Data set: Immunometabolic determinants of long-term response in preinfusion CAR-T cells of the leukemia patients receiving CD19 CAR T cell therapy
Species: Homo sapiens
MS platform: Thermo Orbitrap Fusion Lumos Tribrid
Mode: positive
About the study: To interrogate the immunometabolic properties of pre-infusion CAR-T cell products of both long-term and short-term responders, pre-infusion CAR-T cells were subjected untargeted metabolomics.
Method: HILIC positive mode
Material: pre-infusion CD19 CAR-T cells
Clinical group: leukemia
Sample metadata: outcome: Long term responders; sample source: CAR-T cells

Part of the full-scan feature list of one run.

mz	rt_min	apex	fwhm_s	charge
121.0842	10.03	1.2e5	38	-
83.0603	10.04	5.0e5	11	-
124.0869	10.05	2.9e5	11	-
137.0709	10.06	1.5e5	9	-
74.0964	10.07	7.0e5	5	-
90.0913	10.07	5.4e5	34	-
96.0443	10.10	4.9e5	3	1
137.0708	10.11	1.5e5	4	-
96.0443	10.12	5.2e5	7	-
337.1720	10.13	1.7e5	30	-
87.0917	10.15	8.4e5	14	-
74.0964	10.15	6.9e5	2	-
127.0866	10.15	5.1e5	33	-
129.1022	10.16	4.8e5	21	-
125.0709	10.16	3.6e5	48	-
111.0552	10.16	3.4e5	22	-
90.0913	10.18	5.1e5	4	-
98.0712	10.19	5.5e5	2	-
90.0913	10.24	5.1e5	10	-
74.0964	10.25	6.4e5	5	-
124.0869	10.26	4.1e5	9	-
289.9807	10.33	3.1e5	11	-
294.0059	10.33	1.2e5	17	-
314.9058	10.33	1.1e5	5	-
291.9761	10.33	1.1e5	11	-
96.0443	10.38	5.6e5	10	1
129.1022	10.38	5.2e5	7	1
74.0964	10.39	5.8e5	4	-
127.0866	10.39	5.0e5	14	-
90.0913	10.40	5.3e5	11	-
539.1637	10.41	1.0e5	67	-
125.0709	10.42	3.6e5	18	-
536.1653	10.44	7.4e5	199	-
83.0603	10.44	4.4e5	16	-
124.0869	10.46	4.2e5	2	-
137.0709	10.46	1.8e5	22	-
167.9641	10.53	1.0e5	30	-
96.0443	10.55	5.6e5	3	-
163.9684	10.56	2.4e5	39	-
129.1022	10.57	5.1e5	7	-
99.0553	10.59	3.1e5	71	-
96.0443	10.60	5.3e5	4	1
327.0083	10.60	3.9e5	131	-
122.0965	10.61	1.0e6	66	-
90.0913	10.61	5.2e5	7	-
74.0964	10.61	5.0e5	3	-
96.0443	10.68	5.5e5	4	-
74.0964	10.68	5.4e5	4	-
206.9919	10.68	1.0e5	32	-
129.1022	10.69	5.8e5	8	-
124.0869	10.70	9.5e5	2	1
96.0443	10.72	5.8e5	3	-
204.9947	10.72	1.9e5	45	-
74.0964	10.74	5.8e5	4	-
126.0550	10.76	5.6e5	76	-
74.0964	10.77	6.4e5	4	-
95.0603	10.77	3.5e5	14	-
158.9725	10.77	1.6e5	91	-
177.9808	10.77	1.5e5	83	-
98.0712	10.78	6.2e5	3	-
159.9700	10.78	3.4e5	94	-
199.9990	10.78	2.4e5	111	-
196.0040	10.78	1.8e5	81	-
165.9653	10.78	1.3e5	39	-
314.9059	10.78	9.9e4	3	-
154.9774	10.83	3.2e5	75	-
175.0012	10.83	1.6e5	101	-
371.1013	10.83	1.5e5	133	-
124.0869	10.85	7.8e5	5	-
104.9923	10.85	1.3e5	32	-
262.9070	10.87	1.1e5	32	-
74.0964	10.87	6.7e5	4	-
83.0603	10.87	5.6e5	15	-
137.0709	10.87	2.3e5	26	-
95.0603	10.91	3.8e5	7	-
331.0025	10.91	1.3e5	123	-
74.0964	10.92	6.3e5	2	1
163.1329	10.92	1.3e5	112	-
371.3156	10.92	1.3e5	132	-
113.0709	10.94	5.6e5	68	-
329.0054	10.95	4.2e5	131	-
138.0549	10.97	1.2e5	80	-
83.0603	10.98	6.0e5	4	1
97.0760	10.98	3.3e5	91	-
113.0709	10.99	5.6e5	2	-
189.1234	10.99	1.8e5	57	-
197.0921	11.01	1.1e5	51	-
83.0603	11.01	5.9e5	3	-
162.0761	11.01	1.5e5	68	-
95.0603	11.04	4.3e5	7	-
114.0913	11.08	2.8e5	95	-
90.0549	11.08	9.6e4	67	-
74.0964	11.09	7.1e5	7	-
99.0552	11.09	4.5e5	36	-
95.0603	11.10	4.3e5	6	-
80.1309	11.10	2.2e5	154	-
98.9841	11.10	1.7e5	130	-
94.0651	11.10	1.3e5	72	-
159.0764	11.11	9.5e4	82	-
215.1390	11.14	3.1e5	57	1
171.0764	11.16	1.3e5	105	-
104.0706	11.17	5.5e5	32	-
157.0972	11.17	3.9e5	65	-
72.0443	11.17	2.4e5	99	-
116.0706	11.17	2.2e5	142	-
144.0656	11.17	1.5e5	75	-
199.1078	11.17	1.5e5	73	-
126.1365	11.18	4.1e5	107	-
125.0557	11.18	1.7e5	68	-
262.9816	11.19	1.3e5	35	-
174.0761	11.19	1.2e5	60	-
181.0973	11.19	1.1e5	75	-
201.1234	11.20	7.7e5	67	-
83.0603	11.20	6.6e5	4	-
86.0600	11.20	4.2e5	78	-
199.1693	11.20	1.2e5	107	-
151.0966	11.21	3.0e5	67	-
137.0709	11.22	2.7e5	40	-
102.0549	11.23	2.4e5	58	-
140.0818	11.24	2.6e5	41	-
197.1034	11.24	2.3e5	9	-
112.0757	11.24	1.5e5	67	-
196.1189	11.24	9.6e4	9	-
122.0713	11.26	1.3e5	53	-
141.1022	11.28	1.8e5	63	-
124.0586	11.28	1.3e5	111	-
315.9641	11.28	1.2e5	45	-
145.0972	11.29	9.4e5	64	1
113.0709	11.29	6.3e5	3	-
74.0964	11.29	6.2e5	10	-
137.0651	11.29	5.4e5	100	-
85.0760	11.29	4.3e5	32	-
72.0807	11.29	2.6e5	60	-
103.0866	11.29	2.1e5	50	-
187.1442	11.29	1.9e5	54	-
195.9683	11.29	1.5e5	60	-
89.0709	11.29	1.5e5	65	-
175.1078	11.29	1.4e5	72	-
84.0444	11.29	1.4e5	88	-
178.0724	11.29	1.3e5	60	-
202.1267	11.29	1.2e5	44	-
88.0950	11.29	9.6e4	33	-
146.1369	11.29	9.6e4	50	-
110.0600	11.30	3.3e5	77	-
141.0052	11.32	1.8e5	43	-
182.0319	11.32	1.6e5	44	-
116.0899	11.32	1.3e5	66	-
98.9752	11.33	1.7e5	42	-
83.0603	11.34	6.7e5	5	-
101.1073	11.34	6.0e5	60	1
143.0815	11.34	4.9e5	141	-
101.0709	11.34	4.7e5	54	-
95.0603	11.34	4.6e5	12	-
132.1019	11.34	4.0e5	58	-
237.9789	11.34	2.7e5	53	-
99.0553	11.35	4.8e5	11	-
132.1212	11.35	3.6e5	63	-
87.0553	11.35	2.5e5	74	-
131.0815	11.35	2.1e5	71	-
129.0659	11.35	1.8e5	100	-
135.0553	11.35	1.8e5	58	-
171.1128	11.35	1.7e5	62	-
217.1049	11.35	1.2e5	25	-
215.1027	11.36	1.0e5	57	-
199.0391	11.37	9.5e4	38	-
125.0709	11.38	5.9e5	81	-
155.0815	11.38	3.6e5	73	-
297.9913	11.38	2.7e5	31	-
125.0364	11.38	2.3e5	79	-
145.1336	11.39	1.1e6	57	-
200.0231	11.39	8.7e5	46	-
113.0709	11.39	6.8e5	7	-
100.0757	11.39	5.3e5	152	-
187.1078	11.39	4.9e5	79	1
85.0760	11.39	3.8e5	11	-
147.1129	11.39	3.7e5	62	-
169.0971	11.39	2.6e5	59	-
114.0549	11.39	2.3e5	66	-
115.1229	11.39	2.0e5	55	-
161.0920	11.39	1.5e5	66	-
152.0819	11.39	1.1e5	56	-
170.0812	11.39	9.9e4	99	-
335.9469	11.39	9.5e4	36	-
126.0550	11.40	7.0e5	38	-
99.0552	11.40	5.1e5	6	-
95.0603	11.40	4.4e5	4	-
185.0922	11.40	3.2e5	89	-
109.0760	11.40	3.1e5	68	-
111.0916	11.40	2.3e5	46	-
137.0588	11.40	1.8e5	107	-
126.1026	11.40	1.6e5	35	-
134.0713	11.40	1.5e5	61	-
128.1182	11.40	1.3e5	21	-
133.0971	11.40	1.2e5	53	-
97.0760	11.43	3.8e5	86	-
74.0964	11.44	6.7e5	9	-
104.0706	11.44	6.1e5	22	-
130.0863	11.44	1.7e5	71	-
96.0443	11.44	9.5e5	56	-
111.0552	11.44	5.7e5	97	-
88.0757	11.44	4.0e5	57	-
83.0603	11.45	6.8e5	3	-
95.0603	11.45	4.7e5	4	-
114.0913	11.45	3.1e5	39	-
127.0866	11.46	9.5e5	65	-
143.1179	11.46	2.9e5	58	-
128.0706	11.46	1.3e5	81	-
160.1161	11.47	3.2e5	64	-
133.0760	11.47	1.1e5	56	-
126.0913	11.47	9.4e4	30	-
83.0603	11.51	6.9e5	6	-
167.0815	11.51	1.9e5	54	-
179.0927	11.51	1.6e5	6	-
159.1492	11.51	1.6e5	54	-
113.0709	11.52	6.5e5	19	-
197.1033	11.52	2.7e5	11	-
74.0600	11.52	2.6e5	58	-
87.0440	11.52	2.3e5	65	-
100.0393	11.52	1.5e5	57	-
100.0631	11.52	1.1e5	3	-
95.0603	11.52	4.4e5	3	-
119.0604	11.52	1.7e5	63	-
173.0921	11.52	1.6e5	65	-
129.1022	11.53	9.6e5	59	-
130.1590	11.53	9.0e5	123	-
136.0756	11.53	1.1e5	81	-
126.0550	11.54	7.0e5	19	-
149.0710	11.54	2.2e5	60	-
214.9876	11.54	2.1e5	57	-
153.0659	11.54	1.7e5	73	-
93.0214	11.55	2.4e5	78	-
74.0964	11.56	6.6e5	7	-
288.2534	11.56	2.4e5	14	-
173.9848	11.56	1.9e5	45	-
313.9637	11.56	1.2e5	11	-
196.9509	11.56	1.1e5	15	-
172.1332	11.56	1.1e5	15	-
83.0603	11.58	5.7e5	6	-
139.0866	11.58	1.7e5	87	-
197.0008	11.59	7.5e5	46	1
218.9843	11.59	4.3e5	49	-
95.0603	11.59	4.1e5	11	-
180.9785	11.59	3.7e5	48	-
275.9346	11.59	2.4e5	56	-
97.9913	11.59	1.9e5	45	-
177.9577	11.59	1.8e5	46	-
218.9342	11.59	1.4e5	48	-
202.0003	11.59	1.1e5	19	-
305.9671	11.59	9.4e4	88	-
116.1069	11.60	1.3e5	68	-
154.0050	11.60	9.9e4	44	-
124.0869	11.61	2.2e5	4	-
256.8899	11.61	9.4e4	57	-
200.2009	11.62	1.7e5	13	-
228.1960	11.62	1.2e5	14	-
274.2742	11.63	3.0e5	12	1
137.0708	11.64	2.3e5	13	-
150.0914	11.64	1.9e5	49	-
352.3211	11.64	1.3e5	12	-
391.2843	11.67	1.8e5	9	1
149.0234	11.67	1.1e5	15	-
242.9826	11.68	2.0e5	23	-
183.1017	11.68	1.0e5	59	-
291.9071	11.69	1.1e5	15	-
142.1590	11.69	9.3e4	11	-
97.0647	11.69	1.5e5	16	-
266.1728	11.69	9.8e4	8	-
138.0913	11.70	2.4e5	37	-
164.9300	11.70	9.6e4	8	-
264.1595	11.71	1.4e5	11	-
226.1803	11.72	1.0e5	13	-
252.0197	11.73	5.2e5	11	-
142.9481	11.73	4.1e5	14	-
236.9983	11.73	1.8e5	8	-
262.9070	11.73	1.5e5	7	-
99.0552	11.76	6.4e5	11	-
196.1193	11.77	3.4e5	3	-
85.0760	11.77	3.0e5	2	-
178.1087	11.77	2.5e5	4	-
239.1140	11.77	2.4e5	4	-
111.0792	11.77	1.5e5	4	-
176.1058	11.77	1.1e5	3	-
161.0821	11.77	1.1e5	5	-
179.0928	11.78	7.3e5	5	1
104.0706	11.78	6.3e5	17	-
102.0549	11.78	4.6e5	3	-
163.0978	11.78	4.1e5	5	-
72.0682	11.78	4.0e5	3	-
137.0820	11.78	3.7e5	2	-
100.0392	11.78	3.4e5	5	-
202.1084	11.78	3.0e5	4	-
114.0661	11.78	2.9e5	95	-
99.0682	11.78	2.9e5	3	-
85.0396	11.78	2.8e5	5	-
117.0658	11.78	2.1e5	5	-
96.0682	11.78	1.8e5	4	-
121.0636	11.78	1.6e5	5	-
125.0840	11.78	1.6e5	4	-
96.0556	11.78	1.4e5	7	-
102.0913	11.78	1.3e5	8	-
166.0975	11.78	1.3e5	8	-
135.0792	11.78	1.2e5	5	-
84.0556	11.78	1.1e5	5	-
181.1085	11.78	1.1e5	6	-
167.0928	11.78	1.0e5	4	-
81.0447	11.79	7.2e5	5	-
122.0713	11.79	3.4e5	6	-
126.0662	11.79	1.5e5	14	-
138.0661	11.79	1.3e5	15	-
138.1025	11.79	1.2e5	4	-
75.0553	11.79	1.0e5	5	-
83.0603	11.80	6.6e5	7	1
95.0603	11.80	4.3e5	7	-
154.0975	11.80	1.2e5	6	-
127.0866	11.81	8.4e5	19	-
90.0913	11.81	6.0e5	6	-
99.0916	11.81	1.8e5	10	-
136.0869	11.81	1.2e5	5	-
85.0760	11.82	1.1e6	8	-
111.0916	11.82	5.7e5	5	-
126.1026	11.82	5.7e5	5	-
113.0709	11.82	5.3e5	35	-
128.1182	11.82	3.7e5	5	-
112.0869	11.82	3.7e5	5	-
103.0866	11.82	2.5e5	10	-
153.1135	11.82	2.5e5	5	-
130.0975	11.82	1.6e5	4	-
155.1291	11.82	1.4e5	7	-
119.0815	11.82	1.3e5	5	-
114.1025	11.82	1.2e5	8	-
142.0975	11.82	1.0e5	6	-
165.1133	11.82	9.5e4	4	-
128.0818	11.83	1.0e5	6	-
137.0708	11.84	1.8e5	28	-
157.1335	11.84	1.4e5	19	-
96.0443	11.85	5.8e5	5	-
663.4536	11.88	6.1e5	10	1
680.4799	11.88	1.2e5	11	1
262.9070	11.88	1.2e5	17	-
83.0603	11.89	6.6e5	6	-
74.0964	11.89	5.4e5	7	-
95.0603	11.89	3.6e5	14	-
96.0443	11.90	5.5e5	4	-
74.0964	11.93	5.6e5	3	-
130.1590	11.94	1.1e6	3	-
142.9481	11.97	3.6e5	23	-
164.9300	11.97	1.0e5	26	-
83.0603	12.00	6.6e5	5	-
236.9983	12.02	1.4e5	34	-
74.0964	12.03	6.1e5	6	-
96.0443	12.03	4.9e5	6	-
83.0603	12.04	6.0e5	5	-
126.1026	12.06	3.3e5	6	-
128.1182	12.06	1.9e5	7	-
112.0869	12.06	1.5e5	6	-
127.0866	12.17	5.0e5	17	-
112.0869	12.17	1.5e5	3	-
83.0603	12.18	6.3e5	5	1
74.0964	12.18	5.9e5	8	-
111.0552	12.18	3.2e5	2	-
87.0917	12.20	1.1e6	24	1
126.1025	12.20	6.9e5	3	-
153.1135	12.20	2.7e5	4	-
130.0975	12.20	1.5e5	5	-
155.1291	12.20	1.1e5	3	-
99.0552	12.26	4.1e5	11	-
83.0603	12.29	8.2e5	8	-
101.0709	12.29	7.9e5	11	-
129.1022	12.29	4.3e5	4	-
74.0964	12.36	6.2e5	11	-
111.0552	12.36	3.4e5	168	-
81.0447	12.37	4.4e5	10	-
83.0603	12.38	9.1e5	10	1
101.0709	12.38	6.9e5	3	-
140.0818	12.38	6.8e5	9	1
99.0552	12.38	5.4e5	5	-
100.0631	12.38	2.4e5	3	-
163.0977	12.38	2.3e5	2	-
85.0396	12.38	1.7e5	7	-
179.0927	12.38	1.5e5	8	-
96.0555	12.38	1.4e5	8	-
137.0821	12.38	1.2e5	2	-
197.1033	12.38	1.1e5	7	-
74.0964	12.41	5.7e5	3	-
123.0553	12.43	1.1e6	32	-
101.0709	12.43	7.4e5	4	-
119.0815	12.43	1.8e5	4	-
86.0838	12.43	1.4e5	4	-
158.0924	12.43	1.0e5	6	-
110.0712	12.44	4.4e5	19	-
122.0713	12.44	3.3e5	10	-
112.0869	12.44	2.2e5	7	-
153.1135	12.44	1.4e5	4	-
127.0865	12.45	4.4e5	5	-
126.1025	12.46	3.7e5	6	-
128.1182	12.46	2.9e5	4	-
74.0964	12.49	6.9e5	6	-
96.0443	12.50	3.6e5	87	-
124.0869	12.52	9.9e5	2	-
98.0712	12.52	5.5e5	3	-
